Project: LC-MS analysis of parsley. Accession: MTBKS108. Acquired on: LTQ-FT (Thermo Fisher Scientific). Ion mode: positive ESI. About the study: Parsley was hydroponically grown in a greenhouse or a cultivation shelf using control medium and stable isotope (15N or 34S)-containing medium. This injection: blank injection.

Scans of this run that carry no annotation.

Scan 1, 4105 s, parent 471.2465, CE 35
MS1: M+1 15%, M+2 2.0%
mass/charge  Abundance
-------------------------
431.141      100
448.889      33
454.488      31
218.978      30
218.045      21
413.368      15
453.486      13
211.892      12
462.340      11
464.145      10
224.142      7
344.416      6
426.371      6
414.345      6
436.446      6
185.031      6
197.048      6
331.379      6
416.257      5
263.181      5
350.344      5
145.151      5
193.195      4
430.011      4

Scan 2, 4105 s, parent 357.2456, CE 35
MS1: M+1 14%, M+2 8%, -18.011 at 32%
mass/charge  Abundance
-------------------------
339.287      100
316.001      14
321.234      8
315.213      5
235.006      3
340.014      3
269.115      3
313.226      3
175.059      2

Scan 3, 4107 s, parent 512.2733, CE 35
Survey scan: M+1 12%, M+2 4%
mass/charge  Abundance
-------------------------
493.776      100
453.042      100
227.277      67
408.768      55
494.449      48
502.423      45
497.045      40
486.571      39
503.516      36
495.386      36
230.826      29
337.262      22
407.302      19
349.199      19
470.737      15

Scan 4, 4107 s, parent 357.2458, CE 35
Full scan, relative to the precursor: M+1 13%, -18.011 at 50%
mass/charge  Abundance
-------------------------
339.381      100
315.787      18
311.230      6
321.168      5
329.396      3
160.950      3
225.090      3
122.916      3
347.770      3

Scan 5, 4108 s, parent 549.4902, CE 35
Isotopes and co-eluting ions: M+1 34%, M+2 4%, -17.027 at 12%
mass/charge  Abundance
-------------------------
530.853      100
508.047      97
531.591      95
540.810      41
313.350      38
311.335      35
503.244      33
368.853      29
525.334      29
261.191      27
435.527      27
519.367      26
532.374      26
357.062      22
234.088      20
387.018      19
243.255      17
193.201      17
434.766      15
511.424      15
309.237      15
174.893      15
482.765      14
471.084      14
504.393      13
540.174      11
514.213      11
411.457      8

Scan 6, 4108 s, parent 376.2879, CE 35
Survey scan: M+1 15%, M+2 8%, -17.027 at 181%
mass/charge  Abundance
-------------------------
358.330      100
359.308      66
341.299      56
313.266      56
335.060      42
367.056      31
320.391      25
271.993      21
266.297      16
294.350      16
218.242      16
332.287      13
309.215      13
354.793      12
298.357      11
327.264      11
248.153      10
171.933      10
273.094      10
292.269      10
295.067      9
363.880      9
289.179      9
149.164      8
304.907      7
334.367      6
173.094      6
164.937      6

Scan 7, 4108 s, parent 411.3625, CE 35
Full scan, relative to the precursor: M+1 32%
mass/charge  Abundance
-------------------------
393.448      100
175.109      15
213.181      14
392.758      13
185.067      11
163.085      10
197.234      10
370.271      9
338.827      9
225.178      6
233.152      5
365.160      5
311.296      5
349.348      5
157.140      4
394.186      4
342.068      4
177.085      4
155.158      4
269.311      4
308.855      4
395.199      4
253.274      4
361.238      4
205.182      3
249.093      3
295.168      3
199.079      3

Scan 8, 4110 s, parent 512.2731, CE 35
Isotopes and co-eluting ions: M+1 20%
mass/charge  Abundance
-------------------------
467.537      100
449.385      96
494.500      96
493.285      82
342.137      70
489.363      70
247.904      44
452.692      40
456.274      40
407.482      40
398.804      39
290.170      35
503.207      35

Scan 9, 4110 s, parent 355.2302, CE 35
mass/charge  Abundance
-------------------------
337.170      100
314.053      83
326.389      50
313.376      41
327.330      23
331.134      19
332.058      16
319.195      4
267.117      3
296.249      2
243.282      2
147.106      2

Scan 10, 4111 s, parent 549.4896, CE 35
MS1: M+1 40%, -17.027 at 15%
mass/charge  Abundance
-------------------------
531.722      100
313.268      62
539.725      35
532.733      34
311.359      33
237.229      30
508.247      24
212.991      22
503.548      20
489.828      17
518.234      17
429.895      16
310.201      16
356.428      15
525.980      14
500.436      13
294.249      13
504.373      13
497.460      13
442.384      13
540.497      12
255.113      11
384.873      11

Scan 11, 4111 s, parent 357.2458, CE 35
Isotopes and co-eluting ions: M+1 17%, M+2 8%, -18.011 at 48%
mass/charge  Abundance
-------------------------
338.842      100
315.996      36
321.324      18
311.314      8
314.388      8
328.375      8
315.300      6
310.228      6
281.120      5
333.136      4
213.010      4
327.234      3
135.049      2
197.043      2

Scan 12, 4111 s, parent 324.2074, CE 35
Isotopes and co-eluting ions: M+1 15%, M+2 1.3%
mass/charge  Abundance
-------------------------
268.128      100
269.181      49
307.276      12
212.108      4
289.288      2

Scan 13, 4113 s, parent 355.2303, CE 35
mass/charge  Abundance
-------------------------
337.376      100
314.033      90
326.395      56
313.300      39
336.774      15
319.239      4
267.198      4
332.340      3
311.144      3
295.234      3
239.222      2
243.307      2

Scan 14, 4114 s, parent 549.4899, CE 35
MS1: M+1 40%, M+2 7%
mass/charge  Abundance
-------------------------
531.386      100
503.379      79
313.216      77
518.532      73
532.088      59
504.231      49
507.804      48
370.307      41
539.060      41
519.802      40
434.718      39
297.729      32
252.856      30
513.617      29
369.035      27
530.551      27
417.342      22
315.855      19
193.078      19
284.274      18
448.519      18
310.822      16
490.265      16
325.174      14
522.065      14
233.186      13
543.677      13
315.081      13

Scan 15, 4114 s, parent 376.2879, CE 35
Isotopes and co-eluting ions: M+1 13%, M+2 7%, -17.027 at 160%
mass/charge  Abundance
-------------------------
358.209      100
335.137      44
359.140      37
339.967      37
313.111      34
112.913      16
349.014      15
210.814      12
344.887      12
215.063      11
139.926      11
136.878      10
313.842      10
144.897      10
299.091      10
158.848      9
209.012      9
168.910      9
263.905      8
341.207      8

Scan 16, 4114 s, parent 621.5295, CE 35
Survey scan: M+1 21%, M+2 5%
mass/charge  Abundance
-------------------------
255.149      100
604.629      27
489.188      26
579.875      26
575.014      24
405.443      16
441.366      16
393.415      13
603.120      13
478.964      12

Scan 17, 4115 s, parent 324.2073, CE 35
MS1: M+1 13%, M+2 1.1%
mass/charge  Abundance
-------------------------
268.108      100
269.219      38
307.328      11
212.060      5
247.289      3

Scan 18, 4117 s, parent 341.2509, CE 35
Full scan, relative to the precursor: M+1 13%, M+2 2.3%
mass/charge  Abundance
-------------------------
323.334      100
135.103      5
121.030      4
247.189      4
305.269      3
161.077      3
299.318      2
231.133      2

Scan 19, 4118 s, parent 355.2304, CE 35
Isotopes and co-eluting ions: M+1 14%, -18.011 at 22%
mass/charge  Abundance
-------------------------
313.855      100
337.292      68
326.345      41
331.186      18
327.374      12
332.151      7
267.133      3
243.262      3
261.272      3
297.074      2
312.977      2

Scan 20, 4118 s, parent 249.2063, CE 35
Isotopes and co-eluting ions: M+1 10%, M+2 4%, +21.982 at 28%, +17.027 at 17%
mass/charge  Abundance
-------------------------
173.000      100
114.923      39
231.184      11
116.969      11
132.899      9
100.988      8
208.058      8
175.156      6
203.255      5
205.083      4
221.101      3
193.019      3
191.112      3
207.108      3
213.096      2

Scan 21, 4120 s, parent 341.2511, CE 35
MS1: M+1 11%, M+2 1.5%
mass/charge  Abundance
-------------------------
323.252      100
247.267      4
135.094      4
305.205      3
149.148      2
231.191      2

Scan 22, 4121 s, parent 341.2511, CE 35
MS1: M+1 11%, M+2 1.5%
mass/charge  Abundance
-------------------------
325.294      100
307.348      4

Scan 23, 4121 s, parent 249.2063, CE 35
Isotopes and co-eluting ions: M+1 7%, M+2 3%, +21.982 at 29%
mass/charge  Abundance
-------------------------
172.991      100
231.072      24
114.880      22
174.957      12
116.859      11
100.870      10
190.941      9
207.064      7
193.103      6
207.898      5
205.083      4
122.976      4
229.076      3
169.055      3
127.035      2

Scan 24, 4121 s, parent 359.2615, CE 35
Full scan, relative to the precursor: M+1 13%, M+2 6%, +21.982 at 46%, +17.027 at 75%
mass/charge  Abundance
-------------------------
341.346      100
251.166      13
323.342      8
317.956      7
275.066      7
314.291      7
276.011      7
350.277      6
313.236      5
315.012      5
335.964      4
297.368      4
293.191      3
356.282      3
140.940      3
310.281      3
339.357      3
328.035      3
123.116      2

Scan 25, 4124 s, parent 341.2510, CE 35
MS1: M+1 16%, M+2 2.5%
mass/charge  Abundance
-------------------------
323.286      100
247.194      6
135.094      5
305.268      4
341.255      3
121.041      2
109.032      2
146.967      2

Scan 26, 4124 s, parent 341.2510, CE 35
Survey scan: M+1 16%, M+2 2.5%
mass/charge  Abundance
-------------------------
325.301      100
324.356      11
315.367      4
307.211      3

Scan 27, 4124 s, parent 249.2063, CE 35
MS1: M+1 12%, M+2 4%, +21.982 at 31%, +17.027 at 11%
mass/charge  Abundance
-------------------------
173.023      100
114.892      38
231.138      14
116.979      10
175.057      7
207.841      6
100.909      5
193.175      5
203.178      4
239.733      4
221.163      3
150.896      3
163.112      2

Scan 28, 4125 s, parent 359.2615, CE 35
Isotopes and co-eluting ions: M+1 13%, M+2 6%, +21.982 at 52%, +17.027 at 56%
mass/charge  Abundance
-------------------------
341.420      100
318.136      11
251.311      8
135.058      6
350.255      5
105.967      3

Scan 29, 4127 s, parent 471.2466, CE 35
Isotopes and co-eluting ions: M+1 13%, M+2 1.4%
mass/charge  Abundance
-------------------------
430.134      100
218.042      48
447.768      10
176.868      9
453.031      9
456.268      6
453.809      5
359.119      4
425.189      4
289.287      3
413.500      3
299.874      2
446.413      2
374.147      2

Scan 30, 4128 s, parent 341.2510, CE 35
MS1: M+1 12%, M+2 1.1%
mass/charge  Abundance
-------------------------
325.182      100
307.292      4

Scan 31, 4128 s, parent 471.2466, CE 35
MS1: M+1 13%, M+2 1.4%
mass/charge  Abundance
-------------------------
431.120      100
217.951      45
454.343      30
426.357      25
429.817      19
365.036      16
277.096      12
448.073      12
448.744      12
427.218      11
153.146      9
382.036      9
298.292      9
441.286      8
409.434      8
176.873      8
234.067      7
344.414      7
227.178      7
219.024      7
239.280      7
327.295      7
463.551      6
454.972      6

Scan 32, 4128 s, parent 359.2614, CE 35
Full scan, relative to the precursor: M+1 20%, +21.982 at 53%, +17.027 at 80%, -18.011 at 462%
mass/charge  Abundance
-------------------------
341.198      100
340.402      54
313.176      11
265.327      11
315.190      10
251.301      10
323.336      8
341.813      5
316.384      4
329.359      4
177.085      4
204.974      4
328.157      3
227.245      3
350.384      3
134.164      2
197.108      2
314.284      2

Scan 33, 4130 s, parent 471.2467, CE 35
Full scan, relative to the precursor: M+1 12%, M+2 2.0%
mass/charge  Abundance
-------------------------
430.122      100
217.989      42
453.194      8
447.187      5
447.842      5
177.062      4
275.954      4
415.455      3
432.991      3
316.975      3

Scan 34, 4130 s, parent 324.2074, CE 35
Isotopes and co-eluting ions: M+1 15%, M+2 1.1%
mass/charge  Abundance
-------------------------
268.142      100
212.160      3

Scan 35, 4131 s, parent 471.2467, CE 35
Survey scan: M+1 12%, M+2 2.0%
mass/charge  Abundance
-------------------------
430.992      100
218.868      29
454.715      17
217.836      11
442.076      10
453.346      9
432.741      9
447.120      9
355.345      8
415.759      6
371.294      6
263.236      6
259.119      6
428.436      5
449.244      5
358.982      4
315.146      4
426.360      4
445.771      4
210.044      4
419.360      3
404.261      3
436.254      3
442.874      3
377.452      3
429.314      3
385.351      2

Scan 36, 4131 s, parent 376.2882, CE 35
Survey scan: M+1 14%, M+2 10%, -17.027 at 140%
mass/charge  Abundance
-------------------------
359.300      100
334.891      68
341.188      50
313.276      22
314.865      21
340.297      20
343.311      18
331.252      17
309.303      15
323.147      15
168.862      15
207.191      15
367.226      13
286.256      13
332.776      13
271.130      13
289.125      12
362.991      12
346.948      9
180.983      9
140.979      9
361.038      9
173.088      8
330.280      8

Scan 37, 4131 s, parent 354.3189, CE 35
mass/charge  Abundance
-------------------------
313.258      100
331.165      47
336.279      28
295.175      4

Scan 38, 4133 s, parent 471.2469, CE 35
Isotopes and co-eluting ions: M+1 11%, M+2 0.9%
mass/charge  Abundance
-------------------------
430.183      100
218.033      43
447.873      33
176.815      11
415.255      5
341.668      3
220.235      3
453.261      3
456.264      2
399.360      2
286.131      2
407.416      2

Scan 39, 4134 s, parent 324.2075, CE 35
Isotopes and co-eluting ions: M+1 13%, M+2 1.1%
mass/charge  Abundance
-------------------------
268.218      100
212.080      3

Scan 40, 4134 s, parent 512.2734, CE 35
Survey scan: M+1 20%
mass/charge  Abundance
-------------------------
493.898      100
414.146      32
398.815      26
476.986      25
462.547      21
468.445      18
479.679      18
453.067      18
475.731      16
494.714      15
486.229      13
246.958      13
286.932      13
251.131      12
505.393      12
338.341      10
409.502      10
471.028      10

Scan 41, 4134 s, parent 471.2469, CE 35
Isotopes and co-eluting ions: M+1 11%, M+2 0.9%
mass/charge  Abundance
-------------------------
431.254      100
218.012      62
453.413      26
218.998      26
454.324      24
448.372      23
455.347      22
426.200      15
413.347      13
427.985      13
171.973      13
416.317      13
458.129      9
436.300      9
279.281      8
465.267      8
249.100      7
405.098      6
290.896      6
400.327      6
449.194      6
289.139      5
314.101      5
390.889      5
254.033      4
271.198      4

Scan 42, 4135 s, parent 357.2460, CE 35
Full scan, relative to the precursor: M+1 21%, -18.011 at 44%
mass/charge  Abundance
-------------------------
339.347      100
315.752      25
321.312      6
324.893      5
347.869      3
336.046      2

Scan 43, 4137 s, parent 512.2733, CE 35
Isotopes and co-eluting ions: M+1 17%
mass/charge  Abundance
-------------------------
494.687      100
371.318      81
289.817      40
396.415      25
480.119      24
490.284      22
381.146      21
281.996      19
314.334      15
380.259      13
341.976      13
386.052      13

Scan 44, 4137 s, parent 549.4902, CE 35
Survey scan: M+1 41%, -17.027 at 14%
mass/charge  Abundance
-------------------------
313.222      100
531.165      69
530.452      33
531.951      22
311.319      20
506.101      16
239.176      14
383.943      13
221.272      12
462.110      11
513.664      10
519.864      10
521.245      10
492.531      9
503.332      9
525.116      9
468.919      8
255.184      8
436.361      8
479.788      8
282.144      7
508.154      7
500.598      6
490.093      6
505.195      6
265.205      6
459.263      6
393.261      5

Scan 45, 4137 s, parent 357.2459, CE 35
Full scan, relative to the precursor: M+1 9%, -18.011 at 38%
mass/charge  Abundance
-------------------------
339.291      100
315.823      28
245.071      5
321.207      4
297.328      3
341.229      3
348.157      2

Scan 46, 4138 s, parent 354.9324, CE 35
mass/charge  Abundance
-------------------------
313.223      100
326.346      72
313.999      61
331.089      48
337.356      46
327.325      11
295.154      6
332.169      5
267.028      5

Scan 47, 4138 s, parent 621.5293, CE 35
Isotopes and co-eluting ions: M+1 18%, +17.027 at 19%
mass/charge  Abundance
-------------------------
603.236      100
313.152      63
547.176      60
371.271      59
601.116      47
560.344      44
308.048      41
599.241      38
447.322      38
233.126      35
281.176      35
430.279      35
612.896      35
563.234      33
437.695      31
452.284      28

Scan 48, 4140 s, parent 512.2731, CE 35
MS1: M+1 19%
mass/charge  Abundance
-------------------------
494.358      100
507.556      48
497.312      47
469.142      45
503.707      45
491.761      36
482.785      31
209.267      28
183.040      28
467.687      25
175.177      25
493.299      25
294.289      22

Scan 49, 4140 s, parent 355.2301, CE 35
mass/charge  Abundance
-------------------------
313.903      100
337.368      77
326.393      69
313.233      56
331.965      25
327.350      23
331.101      19
336.709      19
267.116      6
295.237      4
319.266      3
297.161      3
334.736      3
338.348      2

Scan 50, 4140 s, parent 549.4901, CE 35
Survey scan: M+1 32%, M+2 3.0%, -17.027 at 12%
mass/charge  Abundance
-------------------------
531.142      100
521.613      48
504.319      29
503.372      29
238.903      26
511.543      25
369.128      24
297.911      23
540.044      22
499.657      19
512.959      17
476.735      14
313.295      13
295.215      12
508.204      11
267.082      10
477.519      10
532.327      10
475.108      9
431.187      9
377.196      9
523.375      9
389.109      8
541.257      7
285.272      7
311.332      6
507.588      6

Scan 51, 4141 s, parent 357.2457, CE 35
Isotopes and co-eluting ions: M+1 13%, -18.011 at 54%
mass/charge  Abundance
-------------------------
339.303      100
315.735      18
321.328      12
303.081      3
245.170      3
263.299      3
339.946      3
199.143      2
203.157      2
311.318      2
